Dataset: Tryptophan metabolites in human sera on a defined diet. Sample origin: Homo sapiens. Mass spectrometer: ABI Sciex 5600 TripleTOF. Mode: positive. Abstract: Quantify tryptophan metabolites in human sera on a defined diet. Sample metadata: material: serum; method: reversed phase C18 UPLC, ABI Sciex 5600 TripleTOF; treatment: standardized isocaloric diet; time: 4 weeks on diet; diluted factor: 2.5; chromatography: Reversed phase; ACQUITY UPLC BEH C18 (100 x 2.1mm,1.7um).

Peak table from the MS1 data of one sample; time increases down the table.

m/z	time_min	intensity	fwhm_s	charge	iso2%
113.044	7.94	1.4e2	12	-	-
107.959	7.94	1.3e2	16	-	-
158.171	7.94	1.3e2	14	-	-
349.224	7.94	1.2e2	30	-	-
135.957	7.94	1.1e2	37	-	-
132.078	7.94	1.1e2	16	-	-
112.085	7.94	1.1e2	16	-	-
219.923	7.94	1.1e2	16	-	-
178.142	7.94	1.1e2	18	-	-
217.885	7.94	1.0e2	41	-	-
247.162	7.94	9.6e1	18	-	-
113.071	7.94	9.3e1	14	-	-
351.351	7.94	8.6e1	14	-	-
223.087	7.94	8.5e1	14	-	-
172.115	7.94	7.5e1	32	-	-
86.067	7.94	7.1e1	25	-	-
103.965	7.94	6.5e1	23	-	-
123.108	7.94	6.3e1	21	-	-
195.933	7.97	5.4e2	25	-	-
229.167	7.97	3.0e2	9	-	-
90.514	7.97	1.6e2	12	-	-
126.068	7.97	1.2e2	25	-	-
133.943	7.97	8.8e1	51	-	-
160.978	7.97	8.1e1	21	-	-
125.998	7.97	7.9e1	18	-	-
186.241	7.97	6.9e1	25	-	-
86.103	7.97	5.6e1	32	-	-
405.297	8.01	4.7e2	21	-	-
137.109	8.01	2.6e2	16	-	-
123.066	8.01	2.5e2	28	-	-
171.116	8.01	1.2e2	9	-	-
136.125	8.01	1.1e2	23	-	-
325.202	8.01	1.1e2	14	-	-
268.222	8.01	1.0e2	23	-	-
101.948	8.01	9.6e1	55	-	-
109.110	8.05	9.2e2	9	-	-
155.122	8.05	6.1e2	11	-	-
226.168	8.05	4.9e2	9	-	-
233.105	8.05	3.4e2	9	-	-
207.124	8.05	1.6e2	28	-	-
149.074	8.05	1.5e2	16	-	-
235.158	8.05	9.4e1	53	-	-
144.011	8.05	4.9e1	18	-	-
313.181	8.09	3.2e2	7	-	-
223.157	8.09	1.4e2	21	-	-
172.010	8.09	9.9e1	64	-	-
400.342	8.09	9.6e1	9	-	-
82.020	8.09	6.9e1	18	-	-
197.175	8.09	6.1e1	14	-	-
218.145	8.13	8.0e2	9	-	-
385.232	8.13	3.5e2	25	-	-
302.232	8.13	2.8e2	18	-	-
135.129	8.17	7.1e2	9	-	-
267.152	8.17	7.0e2	11	1	-
283.186	8.17	5.8e2	9	-	-
227.154	8.17	5.0e2	21	1	-
139.089	8.17	3.3e2	11	-	-
163.128	8.17	3.3e2	9	-	-
312.254	8.17	2.4e2	14	-	-
341.238	8.17	1.5e2	11	-	-
222.171	8.20	4.8e2	11	-	-
152.123	8.20	4.8e2	7	-	-
181.142	8.20	4.3e2	14	-	-
271.185	8.20	3.8e2	9	-	-
200.187	8.20	2.7e2	18	-	-
311.184	8.20	2.3e2	11	-	-
207.089	8.20	1.9e2	14	-	-
169.105	8.20	1.5e2	34	-	-
267.189	8.20	1.2e2	21	-	-
209.967	8.20	8.8e1	18	-	-
207.159	8.20	7.9e1	18	-	-
214.135	8.20	7.3e1	14	-	-
281.171	8.24	6.0e2	9	-	-
172.151	8.24	5.4e2	16	-	-
277.178	8.24	1.3e2	21	-	-
239.093	8.24	1.2e2	14	-	-
138.992	8.24	1.1e2	21	-	-
156.122	8.24	1.0e2	16	-	-
138.001	8.24	7.8e1	28	-	-
186.004	8.24	7.0e1	37	-	-
143.096	8.24	6.7e1	23	-	-
269.206	8.28	7.5e2	16	-	-
327.218	8.28	5.8e2	9	-	-
244.068	8.28	1.5e2	9	-	-
299.175	8.32	8.5e2	30	-	-
301.185	8.32	1.7e2	23	-	-
170.112	8.32	6.4e1	28	-	-
266.205	8.36	8.7e2	14	-	-
449.332	8.36	8.2e2	16	-	-
121.112	8.36	8.1e2	12	-	-
213.133	8.36	2.8e2	30	-	-
225.144	8.36	2.7e2	18	-	-
203.163	8.36	2.6e2	9	-	-
95.093	8.36	2.5e2	9	-	-
221.140	8.36	2.3e2	21	-	-
93.077	8.36	2.3e2	9	-	-
444.374	8.36	2.0e2	14	-	-
351.347	8.36	2.0e2	12	-	-
111.127	8.36	2.0e2	18	-	-
97.073	8.36	1.7e2	32	-	-
